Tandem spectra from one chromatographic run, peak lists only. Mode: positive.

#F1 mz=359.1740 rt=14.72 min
mz,intensity
93.070,100
94.074,10
121.064,16
205.087,17
207.102,33
217.088,12
231.109,10
245.114,17
271.131,12
299.167,12

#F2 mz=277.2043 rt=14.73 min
mz,intensity
67.054,16
79.054,74
81.069,31
91.054,30
93.070,100
95.086,20
105.069,17
107.086,40
121.100,61
135.116,36

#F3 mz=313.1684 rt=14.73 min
mz,intensity
171.085,44
211.112,23
213.126,36
215.077,27
239.109,100
253.130,21
255.139,29
257.118,88
269.196,33
295.169,27

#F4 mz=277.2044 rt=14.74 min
mz,intensity
67.054,23
69.069,15
79.054,66
81.070,19
91.055,25
93.071,100
95.086,19
107.086,43
121.101,44
135.116,28

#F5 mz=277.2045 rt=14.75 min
mz,intensity
69.070,16
77.038,15
79.054,62
81.070,28
91.057,15
93.070,100
95.085,19
107.085,43
121.102,44
135.117,27

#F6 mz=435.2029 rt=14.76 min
mz,intensity
105.032,58
161.093,15
205.089,23
239.104,26
257.119,40
269.190,67
270.192,17
295.169,100
296.172,15
313.181,16

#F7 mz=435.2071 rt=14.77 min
mz,intensity
105.033,100
205.082,39
211.113,21
239.107,26
257.114,30
267.173,23
269.190,25
295.169,89
296.173,24
313.177,21

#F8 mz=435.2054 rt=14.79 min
mz,intensity
105.034,100
171.079,19
205.088,34
239.105,31
257.118,28
267.173,23
269.193,32
295.171,77
296.169,21
314.183,19

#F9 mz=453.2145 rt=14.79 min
mz,intensity
105.034,100
109.099,20
205.086,43
239.111,24
257.121,17
267.174,21
269.189,41
295.168,90
296.176,22
313.181,24

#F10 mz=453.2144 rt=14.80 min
mz,intensity
105.033,94
161.092,17
205.090,53
239.107,18
257.119,21
267.172,27
269.192,49
295.170,100
296.179,22
313.179,12

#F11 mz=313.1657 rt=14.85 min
mz,intensity
171.081,72
211.111,21
213.127,37
239.109,81
253.126,24
255.138,44
257.120,100
258.119,24
269.187,37
295.168,19

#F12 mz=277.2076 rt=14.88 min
mz,intensity
67.053,28
77.037,19
79.053,72
81.071,22
91.054,28
93.071,100
95.087,24
105.069,23
107.087,40
121.102,34

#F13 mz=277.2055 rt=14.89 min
mz,intensity
67.053,19
79.054,63
81.070,33
91.055,31
93.070,100
105.068,15
107.085,36
121.101,39
135.114,29
149.131,16

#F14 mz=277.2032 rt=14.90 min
mz,intensity
67.054,20
77.038,15
79.054,61
81.070,22
91.054,28
93.070,100
95.085,23
105.072,16
107.086,45
121.101,45

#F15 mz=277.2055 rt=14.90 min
mz,intensity
67.054,25
79.055,60
81.070,30
91.055,27
93.071,100
95.085,29
105.070,17
107.085,46
121.101,25
135.116,38

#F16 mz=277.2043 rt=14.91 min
mz,intensity
77.038,11
79.054,64
81.070,23
91.054,24
93.071,100
95.086,10
107.085,35
109.101,10
121.100,27
135.117,27

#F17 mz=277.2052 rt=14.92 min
mz,intensity
67.054,17
79.054,69
81.070,19
91.056,23
93.071,100
95.085,18
105.070,14
107.085,39
121.101,34
135.117,23

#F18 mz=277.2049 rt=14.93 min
mz,intensity
67.054,17
77.039,14
79.053,60
81.070,28
91.055,26
93.070,100
95.086,17
107.086,39
121.102,29
135.117,28

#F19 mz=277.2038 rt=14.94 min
mz,intensity
67.053,21
69.070,16
79.054,60
81.069,18
91.054,22
93.071,100
95.086,15
107.086,36
121.101,33
135.118,27

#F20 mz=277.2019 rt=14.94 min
mz,intensity
69.069,13
79.054,76
81.070,32
91.054,26
93.071,100
95.085,19
105.071,14
107.086,33
121.101,32
135.116,29

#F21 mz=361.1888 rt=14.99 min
mz,intensity
191.069,17
201.093,29
213.092,13
219.103,50
227.120,13
231.106,19
233.117,100
234.121,22
245.126,20
283.165,14

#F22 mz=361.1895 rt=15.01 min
mz,intensity
187.077,10
191.071,14
201.092,28
205.086,15
213.089,11
219.102,56
220.106,10
233.116,100
234.121,14
245.117,24

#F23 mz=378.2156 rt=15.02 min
mz,intensity
201.095,5
205.082,14
219.100,31
220.102,6
231.104,5
233.117,100
234.124,17
245.118,16
311.174,8
329.190,5

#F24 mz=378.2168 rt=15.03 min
mz,intensity
201.091,11
205.087,14
213.094,5
219.102,37
231.101,13
233.118,100
234.120,15
245.115,18
311.162,7
376.254,8

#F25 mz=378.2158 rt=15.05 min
mz,intensity
191.070,11
201.088,8
205.090,7
219.101,40
220.109,8
231.106,7
233.118,100
234.122,14
245.116,18
311.163,6

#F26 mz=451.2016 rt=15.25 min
mz,intensity
105.035,100
106.037,9
215.143,7
217.089,7
255.179,8
259.127,11
269.154,6
283.179,6
311.167,13
312.164,7

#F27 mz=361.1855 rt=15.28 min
mz,intensity
191.067,14
201.094,34
213.088,20
219.103,66
220.106,21
231.098,37
233.119,100
234.117,21
245.116,33
311.165,19

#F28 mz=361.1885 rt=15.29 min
mz,intensity
191.068,16
201.091,26
205.087,24
213.096,22
219.103,53
231.100,24
233.118,100
234.122,28
245.120,23
283.167,17

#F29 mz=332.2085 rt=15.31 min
mz,intensity
133.067,7
159.077,7
189.091,7
205.089,39
215.155,7
241.125,7
245.113,8
259.132,21
315.195,100
316.204,28

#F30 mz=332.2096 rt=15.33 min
mz,intensity
81.069,10
191.072,13
191.107,9
205.086,37
215.134,9
241.121,18
259.134,19
260.130,14
315.197,100
316.199,24

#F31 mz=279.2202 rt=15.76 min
mz,intensity
67.054,93
79.054,24
81.069,100
93.070,11
95.087,70
107.085,12
109.101,24
123.113,15
135.122,15
149.133,9

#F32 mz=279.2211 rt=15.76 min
mz,intensity
67.054,92
69.067,7
79.054,14
81.070,100
83.091,12
93.069,10
95.086,69
109.102,29
121.092,15
123.117,16

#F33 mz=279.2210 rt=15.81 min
mz,intensity
67.055,77
81.069,100
82.071,9
93.071,14
95.086,82
107.085,12
109.100,32
121.098,10
133.105,10
135.116,17

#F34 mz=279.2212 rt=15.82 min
mz,intensity
67.054,95
79.054,14
81.070,100
91.054,14
93.068,19
95.086,70
107.087,11
109.104,15
123.117,11
135.115,13

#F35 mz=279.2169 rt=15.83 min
mz,intensity
67.055,52
81.069,100
83.084,12
93.069,17
95.086,57
109.102,34
110.104,10
137.134,9
145.099,10
147.115,10

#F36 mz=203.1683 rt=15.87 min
mz,intensity
81.071,30
91.055,45
93.070,25
95.085,28
105.070,100
107.084,28
109.101,28
119.085,52
133.101,36
147.116,83

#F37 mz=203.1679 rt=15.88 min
mz,intensity
81.070,29
91.055,32
93.071,21
95.086,35
105.070,100
107.086,23
109.102,24
119.086,52
133.101,44
147.118,60

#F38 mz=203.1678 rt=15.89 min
mz,intensity
67.054,20
81.070,25
91.055,40
93.070,17
95.086,26
105.071,100
109.099,27
119.086,54
133.103,35
147.118,55

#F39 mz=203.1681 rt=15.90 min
mz,intensity
81.070,24
91.055,39
93.071,18
95.085,32
105.070,100
107.086,18
109.102,21
119.086,58
133.102,33
147.117,56

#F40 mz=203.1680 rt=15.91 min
mz,intensity
81.069,26
91.055,37
93.071,19
95.086,22
105.071,100
109.101,16
119.087,45
133.102,36
147.117,54
161.132,16

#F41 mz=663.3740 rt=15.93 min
mz,intensity
205.086,12
241.117,21
259.132,16
271.134,12
297.185,100
298.187,24
313.176,29
315.200,15
331.185,12
645.369,18

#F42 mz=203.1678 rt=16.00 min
mz,intensity
67.054,17
81.070,31
91.054,40
93.070,18
95.086,26
105.070,100
109.101,19
119.086,49
133.101,38
147.117,57

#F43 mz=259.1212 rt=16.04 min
mz,intensity
145.065,14
159.081,28
171.081,16
173.098,31
198.104,9
199.071,15
203.070,17
213.129,31
241.124,100
242.122,14

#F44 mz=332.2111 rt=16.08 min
mz,intensity
143.087,9
145.064,7
159.081,7
159.115,9
171.116,28
173.099,16
187.110,100
188.119,14
199.113,9
297.180,10

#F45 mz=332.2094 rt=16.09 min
mz,intensity
143.082,9
145.098,8
159.081,10
159.118,8
171.115,21
173.096,11
185.100,7
187.112,100
188.114,14
199.114,10

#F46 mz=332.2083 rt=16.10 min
mz,intensity
143.086,10
159.082,8
171.116,26
172.120,6
173.096,18
185.134,6
187.112,100
188.116,13
199.114,12
201.128,5

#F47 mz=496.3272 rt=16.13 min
mz,intensity
86.093,6
104.107,48
134.116,8
184.074,100
258.108,5
496.333,36

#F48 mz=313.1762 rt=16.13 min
mz,intensity
143.082,30
145.063,20
159.081,20
171.113,33
173.097,19
187.114,55
199.108,18
215.141,20
241.121,52
259.135,100

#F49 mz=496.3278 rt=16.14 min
mz,intensity
86.097,6
104.106,64
105.110,9
166.062,6
184.074,100
185.070,25
197.103,6
205.094,6
313.276,7
478.330,8

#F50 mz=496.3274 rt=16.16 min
mz,intensity
104.106,57
105.110,5
131.043,5
184.075,100
185.080,8
258.106,7
313.179,5
313.281,7
419.377,6
478.325,10

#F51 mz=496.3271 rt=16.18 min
mz,intensity
86.100,10
87.098,8
104.106,82
105.109,16
131.052,10
171.167,6
184.073,100
185.076,6
258.102,7
313.275,6

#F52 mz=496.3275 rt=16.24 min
mz,intensity
86.095,8
104.108,87
105.112,5
124.997,8
183.917,6
184.073,100
185.071,8
258.115,5
313.268,6
478.321,5

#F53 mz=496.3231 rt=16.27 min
mz,intensity
86.091,3
91.054,3
104.107,48
105.105,3
184.073,100
185.080,5
258.105,4
313.279,4
478.349,7

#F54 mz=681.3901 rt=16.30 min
mz,intensity
241.120,10
273.145,8
297.185,100
298.189,26
313.179,12
315.175,7
331.192,9
645.377,8
645.420,10
646.394,7

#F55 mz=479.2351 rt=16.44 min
mz,intensity
191.071,42
203.071,26
205.086,100
215.143,16
219.102,21
245.114,14
259.133,90
260.135,15
315.194,32
433.231,15

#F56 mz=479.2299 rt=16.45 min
mz,intensity
191.071,58
203.071,27
205.086,100
215.142,21
219.101,25
245.116,18
259.134,97
260.140,18
315.198,29
433.235,12

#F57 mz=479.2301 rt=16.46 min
mz,intensity
191.070,56
203.069,27
205.087,89
215.142,17
219.102,23
231.102,19
245.115,18
259.133,100
260.139,16
315.197,29

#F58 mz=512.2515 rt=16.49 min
mz,intensity
95.086,58
205.087,61
215.071,24
231.101,24
257.117,100
258.120,23
295.169,19
299.131,60
313.192,27
355.186,18

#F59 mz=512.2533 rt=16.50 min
mz,intensity
95.085,100
205.088,67
206.094,22
215.074,27
231.109,21
257.119,97
258.122,27
299.130,55
313.179,31
355.189,26

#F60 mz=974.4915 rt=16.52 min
mz,intensity
205.085,10
259.124,8
315.194,100
316.200,27
461.230,18
462.225,9
479.239,38
480.247,11
496.335,11
682.035,5

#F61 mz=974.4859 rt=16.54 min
mz,intensity
259.135,7
315.195,100
316.196,21
317.193,8
433.231,7
443.213,8
461.230,18
479.243,24
480.252,15
496.301,13

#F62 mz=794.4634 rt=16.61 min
mz,intensity
173.038,5
205.085,17
219.111,8
247.137,6
259.131,14
315.196,100
316.200,23
317.189,11
389.243,8
461.286,5

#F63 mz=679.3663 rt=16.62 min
mz,intensity
203.108,25
295.175,20
313.180,100
314.185,15
315.205,17
331.192,56
332.196,13
625.353,14
661.370,46
662.375,17

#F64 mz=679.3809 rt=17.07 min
mz,intensity
203.106,36
259.133,16
273.143,21
285.179,14
313.182,100
314.182,23
315.196,24
331.191,58
661.370,34
662.397,14

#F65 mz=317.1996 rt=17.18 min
mz,intensity
133.066,18
147.082,31
161.098,84
177.054,23
187.079,23
191.071,48
192.080,19
205.086,100
206.089,13
219.099,15

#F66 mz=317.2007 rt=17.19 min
mz,intensity
133.064,25
147.079,40
161.097,91
162.101,19
173.060,18
187.074,57
191.069,43
205.087,100
206.091,11
219.099,21

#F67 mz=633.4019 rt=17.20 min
mz,intensity
161.102,6
177.054,6
191.074,12
205.086,100
206.087,22
219.105,23
271.211,6
299.210,24
317.211,57
318.222,12

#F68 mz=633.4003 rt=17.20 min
mz,intensity
191.070,14
205.087,100
205.173,5
206.084,13
219.102,26
220.100,5
299.203,19
300.199,8
317.213,47
318.212,10

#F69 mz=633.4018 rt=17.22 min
mz,intensity
191.073,15
205.086,100
206.090,16
219.098,13
220.106,6
229.160,5
299.204,16
317.212,56
318.217,11
597.382,6

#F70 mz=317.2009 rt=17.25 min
mz,intensity
133.064,23
147.080,29
161.097,100
173.059,20
177.054,14
187.075,44
191.072,50
205.086,82
206.088,13
219.103,22

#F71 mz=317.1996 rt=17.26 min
mz,intensity
133.064,20
147.081,32
161.096,100
162.102,15
177.051,18
187.078,40
191.071,58
205.087,97
206.089,16
219.102,18

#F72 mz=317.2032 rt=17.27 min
mz,intensity
133.063,19
147.082,25
161.096,75
162.099,11
175.112,13
177.056,14
187.076,56
191.071,52
205.086,100
219.106,17

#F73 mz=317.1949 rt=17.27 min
mz,intensity
133.066,15
143.082,13
147.078,28
161.097,77
177.056,19
187.075,50
191.071,45
205.086,100
206.090,12
219.100,24

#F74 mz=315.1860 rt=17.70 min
mz,intensity
67.053,8
81.072,13
109.101,100
110.104,11
147.086,5
161.102,9
207.100,21
241.123,6
241.156,5
259.137,6

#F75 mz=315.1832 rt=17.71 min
mz,intensity
67.054,28
81.072,8
95.087,4
109.101,100
110.105,14
187.068,5
189.089,9
205.079,5
207.104,16
231.099,6

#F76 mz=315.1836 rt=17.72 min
mz,intensity
67.054,22
81.068,4
109.101,100
110.104,8
159.076,3
189.094,4
207.104,14
231.104,5

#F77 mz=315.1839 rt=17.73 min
mz,intensity
67.054,21
81.071,9
109.102,100
110.107,8
161.099,5
189.090,8
207.105,13
231.104,6
259.129,4

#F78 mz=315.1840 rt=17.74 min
mz,intensity
67.054,13
81.070,7
109.102,100
110.104,5
207.101,12
231.101,4

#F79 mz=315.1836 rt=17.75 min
mz,intensity
67.054,20
81.070,7
109.101,100
110.105,9
189.091,7
207.101,15
231.096,6
245.117,3

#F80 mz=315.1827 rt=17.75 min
mz,intensity
67.053,14
81.071,7
109.101,100
110.105,9
189.088,7
207.101,18
231.101,6

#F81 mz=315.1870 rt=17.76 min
mz,intensity
67.055,17
81.069,7
109.101,100
110.103,10
189.093,6
207.102,11
231.102,6

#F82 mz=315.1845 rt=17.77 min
mz,intensity
67.054,21
81.069,6
109.102,100
110.103,10
161.095,4
189.094,6
207.104,15
231.102,4

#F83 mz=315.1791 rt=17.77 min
mz,intensity
67.054,15
81.068,6
109.102,100
110.103,9
189.095,4
203.120,3
207.100,14
231.103,5

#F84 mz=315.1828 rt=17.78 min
mz,intensity
67.054,22
81.068,10
109.102,100
110.105,12
161.094,5
189.091,8
207.103,14
231.102,6

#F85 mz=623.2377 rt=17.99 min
mz,intensity
217.108,5
315.202,6
545.232,5
574.198,6
591.242,7
605.244,15
606.253,7
606.319,6
623.243,100

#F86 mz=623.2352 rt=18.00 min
mz,intensity
219.149,27
243.123,27
260.127,29
563.212,40
605.249,100
606.245,47
606.306,34

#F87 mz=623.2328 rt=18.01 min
mz,intensity
293.195,24
315.231,25
517.267,25
532.280,24
545.201,21
563.227,23
573.217,28
592.311,22
605.246,100
606.263,61

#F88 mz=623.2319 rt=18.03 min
mz,intensity
107.086,34
565.311,26
573.221,27
595.208,28
605.240,100
606.254,29

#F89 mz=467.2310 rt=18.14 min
mz,intensity
191.071,64
203.069,31
205.085,100
206.087,23
219.104,19
231.104,23
245.118,22
259.135,77
260.137,15
315.204,27

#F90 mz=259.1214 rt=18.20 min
mz,intensity
145.067,18
159.080,39
171.084,23
173.097,33
185.056,16
199.078,17
203.069,22
213.129,28
215.144,14
241.121,100

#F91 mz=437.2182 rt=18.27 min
mz,intensity
69.070,13
191.070,40
203.067,19
205.088,67
215.144,25
219.099,27
231.103,15
241.123,13
259.133,100
315.191,42

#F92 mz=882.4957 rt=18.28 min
mz,intensity
205.086,14
241.250,6
259.135,8
271.197,5
315.195,100
316.197,29
412.234,5
429.255,8
430.264,6
437.234,9

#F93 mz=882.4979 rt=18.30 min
mz,intensity
191.066,4
205.095,11
219.096,11
246.079,4
259.133,6
315.195,100
316.201,21
429.277,6
430.296,5
437.241,5

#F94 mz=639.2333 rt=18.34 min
mz,intensity
552.235,37
553.228,46
579.232,100
580.253,36
581.244,45
589.353,38
622.217,49

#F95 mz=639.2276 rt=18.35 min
mz,intensity
535.229,36
552.223,100
579.219,73
579.298,34
580.226,65
621.228,66
621.375,37
622.228,68

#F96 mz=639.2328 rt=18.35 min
mz,intensity
535.223,7
541.266,6
552.233,9
553.255,8
579.202,12
595.252,6
596.148,6
621.242,10
622.271,6
639.240,100

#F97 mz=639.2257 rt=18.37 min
mz,intensity
159.073,52
552.280,57
562.243,51
579.234,100
580.307,52
608.098,67
621.248,89
621.324,62
622.251,52

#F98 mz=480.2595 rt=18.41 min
mz,intensity
191.070,57
203.068,36
205.090,60
206.089,16
215.141,24
219.103,30
245.121,19
259.131,100
260.142,15
315.197,38

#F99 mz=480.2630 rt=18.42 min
mz,intensity
191.070,56
203.074,20
205.087,93
215.139,36
219.099,48
245.117,26
259.134,100
260.140,30
315.194,54
316.206,14

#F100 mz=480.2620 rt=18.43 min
mz,intensity
191.071,54
203.070,31
205.085,96
206.086,23
215.143,24
231.099,22
245.113,21
259.133,100
260.137,21
315.198,39

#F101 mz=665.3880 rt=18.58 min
mz,intensity
191.064,13
205.084,14
259.137,16
297.186,14
315.196,100
316.200,17
333.202,16
334.224,13
611.358,15
612.419,9

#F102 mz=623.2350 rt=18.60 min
mz,intensity
259.114,13
275.223,12
535.293,13
545.215,19
573.219,13
605.247,100
606.240,39

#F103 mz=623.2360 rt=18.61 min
mz,intensity
545.222,30
546.202,11
546.440,8
573.227,13
573.302,10
605.236,100
605.378,24
606.254,42
620.490,8
621.217,11

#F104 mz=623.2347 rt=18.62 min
mz,intensity
185.141,11
529.193,7
545.207,12
546.227,15
573.214,10
595.238,7
605.238,100
605.451,6
606.238,16
607.239,6

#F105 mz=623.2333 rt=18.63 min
mz,intensity
367.351,5
529.244,5
545.221,13
546.213,10
563.218,6
568.280,5
573.221,16
574.215,5
605.235,100
606.246,35

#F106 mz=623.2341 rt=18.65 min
mz,intensity
351.243,6
545.216,17
573.201,11
574.213,9
591.206,8
595.270,7
596.245,7
605.242,100
606.247,47
607.223,14

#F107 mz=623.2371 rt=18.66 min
mz,intensity
129.071,8
316.213,6
545.211,23
546.219,11
573.203,11
594.243,6
595.263,8
605.240,100
606.250,39
607.243,12

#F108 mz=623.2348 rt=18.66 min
mz,intensity
518.258,7
545.221,20
546.217,11
573.234,9
574.207,9
574.292,7
595.250,10
605.240,100
606.242,43
607.269,11

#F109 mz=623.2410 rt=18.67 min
mz,intensity
545.213,28
546.226,10
546.290,11
573.222,10
605.248,100
606.250,33
607.260,11

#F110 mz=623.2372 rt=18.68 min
mz,intensity
423.280,7
545.224,16
545.318,8
546.222,9
562.220,7
573.213,11
574.248,9
605.241,100
606.247,41
607.257,12

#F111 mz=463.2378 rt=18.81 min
mz,intensity
191.071,50
203.071,24
205.087,100
215.144,25
219.100,22
231.104,17
241.121,16
245.116,19
259.134,86
315.194,32

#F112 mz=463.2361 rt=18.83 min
mz,intensity
191.072,49
203.072,25
205.086,100
215.143,22
219.102,30
231.100,16
245.117,27
259.134,91
260.138,17
315.194,38

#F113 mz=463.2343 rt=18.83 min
mz,intensity
191.070,51
203.071,25
205.086,98
215.142,22
219.103,22
231.102,12
245.117,15
259.134,100
260.136,18
315.196,30

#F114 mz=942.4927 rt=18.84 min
mz,intensity
191.070,4
205.089,9
219.103,6
259.132,8
315.195,100
316.199,20
463.247,16
464.256,5

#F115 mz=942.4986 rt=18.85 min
mz,intensity
191.071,6
205.087,3
219.098,6
259.139,7
260.132,3
315.196,100
316.197,24
317.193,4
463.249,21
464.260,4

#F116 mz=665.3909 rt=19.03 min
mz,intensity
191.069,14
259.127,16
260.149,10
297.215,7
315.197,100
316.203,22
333.210,18
611.379,17
612.379,17
629.382,10

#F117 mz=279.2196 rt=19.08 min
mz,intensity
67.054,46
68.058,7
69.068,10
81.069,100
93.070,8
95.086,63
96.087,10
107.087,7
109.099,34
123.119,16

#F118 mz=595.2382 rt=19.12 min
mz,intensity
263.137,83
337.160,90
419.340,100

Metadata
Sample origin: Eremophila glabra
Instrument: micrOTOF-Q II
Study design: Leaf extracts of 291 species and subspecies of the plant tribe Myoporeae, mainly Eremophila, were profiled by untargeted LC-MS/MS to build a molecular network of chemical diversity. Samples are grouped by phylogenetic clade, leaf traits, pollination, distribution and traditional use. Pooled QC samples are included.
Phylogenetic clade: h14
Setting: southwestern temperate
Material: leaf extract
Title: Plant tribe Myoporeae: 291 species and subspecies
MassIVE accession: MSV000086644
